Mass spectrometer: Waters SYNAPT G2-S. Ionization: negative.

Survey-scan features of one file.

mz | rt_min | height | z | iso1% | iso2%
426.783 | 2.64 | 1.7e2 | - | - | -
188.889 | 2.64 | 1.4e2 | - | - | -
191.936 | 2.65 | 3.5e2 | - | - | -
346.893 | 2.65 | 3.2e2 | - | - | -
365.881 | 2.65 | 2.8e2 | - | - | -
342.810 | 2.65 | 2.4e2 | - | - | -
554.738 | 2.65 | 2.2e2 | - | - | -
338.879 | 2.65 | 2.1e2 | - | - | -
208.978 | 2.65 | 1.6e2 | - | - | -
318.894 | 2.67 | 2.9e2 | - | - | -
478.797 | 2.67 | 2.9e2 | - | - | -
192.929 | 2.67 | 2.4e2 | - | - | -
233.155 | 2.67 | 2.3e2 | - | - | -
519.781 | 2.67 | 2.2e2 | - | - | -
420.848 | 2.67 | 2.1e2 | - | - | -
237.899 | 2.67 | 2.0e2 | - | - | -
332.868 | 2.67 | 1.8e2 | - | - | -
179.936 | 2.67 | 1.6e2 | - | - | -
566.779 | 2.67 | 1.4e2 | - | - | -
308.867 | 2.69 | 8.1e2 | - | - | -
278.906 | 2.69 | 5.3e2 | - | - | -
455.799 | 2.69 | 4.6e2 | - | - | -
162.986 | 2.69 | 3.9e2 | - | - | -
339.832 | 2.69 | 3.5e2 | - | - | -
451.792 | 2.69 | 3.3e2 | - | - | -
522.779 | 2.69 | 3.3e2 | - | - | -
311.835 | 2.69 | 3.0e2 | - | - | -
118.994 | 2.69 | 1.6e2 | - | - | -
195.914 | 2.71 | 4.3e2 | - | - | -
482.787 | 2.71 | 4.1e2 | - | - | -
241.891 | 2.71 | 3.5e2 | - | - | -
388.878 | 2.71 | 3.3e2 | - | - | -
484.787 | 2.71 | 2.8e2 | - | - | -
196.921 | 2.71 | 2.6e2 | - | - | -
426.799 | 2.71 | 2.3e2 | - | - | -
410.816 | 2.71 | 2.3e2 | - | - | -
457.788 | 2.71 | 1.9e2 | - | - | -
186.856 | 2.71 | 1.7e2 | - | - | -
337.862 | 2.73 | 4.5e2 | - | - | -
554.723 | 2.73 | 4.3e2 | - | - | -
